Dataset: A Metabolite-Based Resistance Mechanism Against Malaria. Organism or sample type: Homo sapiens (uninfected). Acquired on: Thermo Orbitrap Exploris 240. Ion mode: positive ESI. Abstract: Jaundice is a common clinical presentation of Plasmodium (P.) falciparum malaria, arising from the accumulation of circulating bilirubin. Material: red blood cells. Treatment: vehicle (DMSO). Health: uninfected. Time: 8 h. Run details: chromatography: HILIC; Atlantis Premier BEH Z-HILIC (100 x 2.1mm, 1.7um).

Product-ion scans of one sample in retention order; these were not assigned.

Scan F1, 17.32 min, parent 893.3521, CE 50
peaks = [
    (400.157, 0.52),
    (553.306, 0.64),
    (621.349, 0.47),
    (654.360, 0.69),
    (684.398, 0.52),
    (749.446, 0.56),
    (767.436, 1.00),
    (772.927, 0.63),
    (876.493, 0.52)
]

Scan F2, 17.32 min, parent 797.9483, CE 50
peaks = [
    (637.331, 0.62),
    (654.361, 1.00),
    (710.384, 0.61),
    (767.441, 0.81),
    (768.456, 0.73)
]

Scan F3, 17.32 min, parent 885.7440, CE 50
peaks = [
    (614.909, 1.00)
]

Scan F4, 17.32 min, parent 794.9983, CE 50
peaks = [
    (478.943, 0.77),
    (480.951, 0.89),
    (481.314, 0.78),
    (496.230, 0.71),
    (510.257, 0.82),
    (511.114, 0.85),
    (525.313, 0.86),
    (534.698, 0.80),
    (600.512, 0.86),
    (682.095, 0.88),
    (741.087, 0.83),
    (741.248, 0.91),
    (749.747, 0.88),
    (775.686, 1.00)
]

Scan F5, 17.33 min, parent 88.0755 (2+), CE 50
peaks = [
    (40.717, 0.09),
    (43.018, 0.21),
    (43.656, 0.10),
    (47.125, 0.08),
    (55.145, 0.10),
    (61.029, 0.09),
    (70.065, 0.57),
    (76.686, 0.09),
    (88.076, 1.00),
    (94.957, 0.09),
    (98.112, 0.09)
]

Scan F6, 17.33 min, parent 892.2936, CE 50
peaks = [
    (403.159, 0.62),
    (442.227, 0.74),
    (445.557, 0.63),
    (463.717, 0.64),
    (553.317, 0.89),
    (654.361, 0.78),
    (767.437, 0.85),
    (840.178, 0.82),
    (886.058, 1.00)
]

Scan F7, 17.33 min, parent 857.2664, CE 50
peaks = [
    (481.501, 0.67),
    (492.757, 0.65),
    (789.980, 0.95),
    (854.018, 1.00)
]

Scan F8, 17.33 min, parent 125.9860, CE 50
peaks = [
    (63.001, 0.53),
    (84.960, 0.99),
    (101.948, 0.48),
    (108.045, 1.00)
]

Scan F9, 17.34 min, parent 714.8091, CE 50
peaks = [
    (909.214, 0.77),
    (1335.494, 0.80),
    (2892.174, 1.00)
]

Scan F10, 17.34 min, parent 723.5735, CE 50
peaks = [
    (588.336, 1.00)
]

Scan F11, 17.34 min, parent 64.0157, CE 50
peaks = [
    (41.281, 1.00),
    (62.337, 1.00)
]

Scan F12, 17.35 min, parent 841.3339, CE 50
peaks = [
    (445.210, 0.24),
    (466.278, 0.27),
    (467.190, 0.28),
    (538.224, 0.28),
    (553.311, 0.55),
    (637.332, 0.38),
    (654.357, 0.77),
    (655.365, 0.45),
    (749.444, 0.30),
    (767.442, 1.00),
    (768.444, 0.33),
    (772.429, 0.30),
    (772.928, 0.28),
    (820.485, 0.40)
]

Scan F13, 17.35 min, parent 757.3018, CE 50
peaks = [
    (467.189, 0.49),
    (473.269, 0.42),
    (538.233, 0.57),
    (553.312, 0.66),
    (586.335, 0.41),
    (654.361, 1.00),
    (730.176, 0.45),
    (749.456, 0.59)
]

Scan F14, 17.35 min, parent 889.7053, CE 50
peaks = [
    (524.247, 0.65),
    (623.605, 0.71),
    (654.365, 1.00),
    (767.453, 0.99),
    (887.953, 0.86)
]

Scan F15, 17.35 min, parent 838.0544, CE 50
peaks = [
    (88.986, 0.39),
    (110.071, 1.00),
    (112.086, 0.34),
    (121.834, 0.34),
    (432.694, 0.42)
]

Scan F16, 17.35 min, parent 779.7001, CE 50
peaks = [
    (779.439, 1.00),
    (1311.913, 0.82),
    (1666.224, 0.87),
    (1681.855, 0.79)
]

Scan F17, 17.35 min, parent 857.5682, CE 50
peaks = [
    (789.983, 1.00)
]

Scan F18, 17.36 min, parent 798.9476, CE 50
peaks = [
    (467.194, 0.72),
    (513.251, 0.61),
    (553.310, 0.76),
    (654.358, 1.00)
]

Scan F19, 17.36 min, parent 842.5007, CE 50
peaks = [
    (691.348, 1.00)
]

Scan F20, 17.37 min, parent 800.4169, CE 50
peaks = [
    (532.958, 0.99),
    (570.551, 1.00)
]

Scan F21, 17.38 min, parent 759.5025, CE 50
peaks = [
    (793.793, 0.86),
    (822.416, 0.73),
    (1054.599, 1.00),
    (1635.671, 0.84)
]

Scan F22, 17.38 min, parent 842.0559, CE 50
peaks = [
    (467.190, 0.51),
    (528.245, 0.39),
    (553.308, 0.42),
    (596.347, 0.42),
    (637.339, 0.50),
    (654.362, 0.90),
    (655.363, 0.86),
    (700.404, 0.41),
    (749.448, 0.58),
    (767.438, 1.00),
    (773.419, 0.40),
    (796.411, 0.48),
    (807.429, 0.38),
    (808.438, 0.43)
]

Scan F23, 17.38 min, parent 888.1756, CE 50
peaks = [
    (110.071, 1.00),
    (120.080, 0.43),
    (129.102, 0.63),
    (194.118, 0.35),
    (244.822, 0.40),
    (385.160, 0.35),
    (389.802, 0.40),
    (400.702, 0.33),
    (407.201, 0.35)
]

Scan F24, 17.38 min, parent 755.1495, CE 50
peaks = [
    (83.856, 1.00),
    (107.469, 0.90),
    (214.304, 0.88),
    (215.495, 0.85)
]

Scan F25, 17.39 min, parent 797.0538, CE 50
peaks = [
    (417.214, 0.22),
    (467.184, 0.30),
    (553.308, 0.39),
    (593.324, 0.21),
    (654.357, 1.00),
    (655.360, 0.36),
    (656.367, 0.20),
    (693.379, 0.24),
    (708.337, 0.23),
    (726.375, 0.21),
    (749.436, 0.44),
    (767.442, 0.69),
    (768.445, 0.39),
    (772.427, 0.20)
]

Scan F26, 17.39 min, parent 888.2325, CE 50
peaks = [
    (106.901, 0.21),
    (110.072, 1.00),
    (120.081, 0.33),
    (228.429, 0.37)
]

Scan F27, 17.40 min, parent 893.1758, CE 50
peaks = [
    (527.297, 0.57),
    (767.450, 1.00)
]

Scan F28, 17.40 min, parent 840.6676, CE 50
peaks = [
    (412.220, 0.34),
    (467.184, 0.61),
    (524.247, 0.51),
    (553.310, 0.67),
    (560.308, 0.30),
    (637.327, 0.38),
    (654.356, 0.64),
    (655.368, 0.46),
    (696.373, 0.42),
    (767.441, 1.00),
    (768.436, 0.41),
    (804.432, 0.40)
]

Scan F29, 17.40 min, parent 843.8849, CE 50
peaks = [
    (428.775, 0.41),
    (553.310, 0.58),
    (600.258, 0.69),
    (654.355, 1.00),
    (739.350, 0.43),
    (767.442, 0.63)
]

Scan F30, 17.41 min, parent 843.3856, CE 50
peaks = [
    (481.291, 0.98),
    (524.241, 1.00)
]

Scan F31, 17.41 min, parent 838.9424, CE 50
peaks = [
    (110.071, 1.00),
    (120.081, 0.34),
    (190.331, 0.29),
    (239.042, 0.31),
    (256.500, 0.34)
]

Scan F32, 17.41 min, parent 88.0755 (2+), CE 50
peaks = [
    (43.018, 0.23),
    (43.054, 0.11),
    (58.628, 0.09),
    (70.065, 0.51),
    (70.069, 0.08),
    (71.049, 0.09),
    (88.076, 1.00),
    (94.365, 0.07),
    (104.768, 0.08),
    (172.135, 0.07)
]

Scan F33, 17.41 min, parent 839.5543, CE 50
peaks = [
    (96.008, 0.27),
    (110.071, 1.00),
    (120.081, 0.44),
    (129.103, 0.48),
    (173.839, 0.26),
    (263.152, 0.28),
    (264.702, 0.27),
    (385.704, 0.26)
]

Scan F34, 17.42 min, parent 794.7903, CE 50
peaks = [
    (87.525, 0.98),
    (114.701, 0.88),
    (156.942, 1.00),
    (266.474, 0.93),
    (696.579, 0.98)
]

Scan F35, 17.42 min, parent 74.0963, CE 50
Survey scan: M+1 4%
peaks = [
    (46.065, 0.11),
    (74.096, 1.00)
]

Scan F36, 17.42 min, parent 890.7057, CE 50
peaks = [
    (467.189, 0.31),
    (524.242, 0.37),
    (546.261, 0.28),
    (553.310, 0.47),
    (637.339, 0.38),
    (654.362, 0.83),
    (655.364, 0.38),
    (767.438, 1.00),
    (768.441, 0.31),
    (769.433, 0.34),
    (772.427, 0.40),
    (772.926, 0.29),
    (773.434, 0.28),
    (866.499, 0.48)
]

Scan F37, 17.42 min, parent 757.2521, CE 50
peaks = [
    (508.157, 0.58),
    (654.361, 1.00)
]

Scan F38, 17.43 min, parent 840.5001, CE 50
peaks = [
    (654.354, 0.94),
    (767.437, 1.00)
]

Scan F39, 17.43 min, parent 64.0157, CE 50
peaks = [
    (44.431, 1.00),
    (49.206, 0.95),
    (60.962, 0.97),
    (61.806, 0.99)
]

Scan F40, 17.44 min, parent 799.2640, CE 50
peaks = [
    (938.222, 0.94),
    (2948.832, 0.98),
    (3047.702, 1.00)
]

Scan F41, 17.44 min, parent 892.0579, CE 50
peaks = [
    (669.346, 0.94),
    (734.180, 1.00)
]

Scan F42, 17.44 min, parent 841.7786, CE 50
peaks = [
    (467.185, 0.59),
    (489.276, 0.37),
    (524.252, 0.47),
    (553.311, 0.42),
    (637.331, 0.49),
    (654.357, 0.93),
    (655.364, 0.42),
    (727.380, 0.39),
    (767.450, 1.00),
    (768.435, 0.75),
    (772.430, 0.73),
    (790.410, 0.41),
    (813.414, 0.45),
    (841.788, 0.46)
]

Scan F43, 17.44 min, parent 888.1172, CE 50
peaks = [
    (110.071, 1.00),
    (120.081, 0.52),
    (129.102, 0.70),
    (448.463, 0.40),
    (472.162, 0.40),
    (482.282, 0.37),
    (507.419, 0.41),
    (573.845, 0.39),
    (792.600, 0.35)
]

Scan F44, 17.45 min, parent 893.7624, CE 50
peaks = [
    (600.476, 0.78),
    (766.948, 1.00)
]

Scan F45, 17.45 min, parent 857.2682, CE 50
peaks = [
    (544.512, 0.95),
    (581.578, 0.92),
    (779.858, 1.00)
]

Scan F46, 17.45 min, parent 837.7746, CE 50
peaks = [
    (468.014, 1.00)
]

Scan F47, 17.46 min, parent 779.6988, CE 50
peaks = [
    (439.742, 0.86),
    (519.311, 0.98),
    (558.530, 0.98),
    (713.143, 1.00)
]

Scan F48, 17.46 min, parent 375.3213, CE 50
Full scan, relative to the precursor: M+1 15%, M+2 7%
peaks = [
    (55.558, 0.75),
    (94.071, 1.00),
    (94.165, 0.85),
    (99.484, 0.89),
    (114.412, 0.94),
    (124.522, 0.73),
    (238.249, 0.70)
]

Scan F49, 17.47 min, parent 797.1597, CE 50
peaks = [
    (441.194, 0.47),
    (553.310, 0.50),
    (620.844, 0.51),
    (639.359, 0.50),
    (654.358, 1.00),
    (714.351, 0.55),
    (767.439, 0.98),
    (768.447, 0.52),
    (772.937, 0.44)
]

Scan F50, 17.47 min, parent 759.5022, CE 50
peaks = [
    (1535.658, 0.91),
    (4599.132, 1.00)
]

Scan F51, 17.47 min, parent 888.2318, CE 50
peaks = [
    (110.071, 1.00),
    (157.200, 0.50),
    (167.991, 0.49),
    (168.822, 0.45),
    (341.966, 0.53),
    (555.264, 0.49)
]

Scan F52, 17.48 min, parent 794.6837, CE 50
peaks = [
    (110.071, 1.00),
    (142.957, 0.55),
    (165.903, 0.54),
    (177.949, 0.52),
    (254.815, 0.57)
]

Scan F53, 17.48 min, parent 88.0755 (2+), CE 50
peaks = [
    (41.039, 0.06),
    (42.486, 0.05),
    (43.018, 0.15),
    (43.901, 0.05),
    (70.065, 0.48),
    (71.049, 0.07),
    (88.076, 1.00)
]

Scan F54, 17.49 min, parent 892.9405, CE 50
peaks = [
    (405.842, 1.00),
    (442.964, 0.76),
    (454.715, 0.75),
    (484.499, 0.80),
    (519.265, 0.82),
    (525.832, 0.73),
    (535.904, 0.70),
    (616.257, 0.80),
    (622.171, 0.80),
    (634.437, 0.78),
    (667.916, 0.76),
    (800.415, 0.73),
    (812.413, 0.76),
    (876.968, 0.91)
]

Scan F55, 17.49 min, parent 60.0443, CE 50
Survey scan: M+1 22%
peaks = [
    (42.034, 0.02),
    (43.018, 0.35),
    (60.044, 1.00)
]

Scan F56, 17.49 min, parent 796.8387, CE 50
peaks = [
    (600.498, 1.00)
]

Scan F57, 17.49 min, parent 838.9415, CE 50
peaks = [
    (110.072, 1.00),
    (209.383, 0.44),
    (258.450, 0.46)
]

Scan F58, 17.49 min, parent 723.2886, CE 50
peaks = [
    (84.081, 0.61),
    (86.096, 0.70),
    (110.072, 1.00),
    (148.025, 0.49),
    (238.771, 0.54),
    (313.982, 0.52)
]

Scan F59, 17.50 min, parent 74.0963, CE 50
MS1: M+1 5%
peaks = [
    (46.065, 0.11),
    (74.096, 1.00)
]

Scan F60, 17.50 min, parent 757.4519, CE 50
peaks = [
    (539.694, 1.00)
]
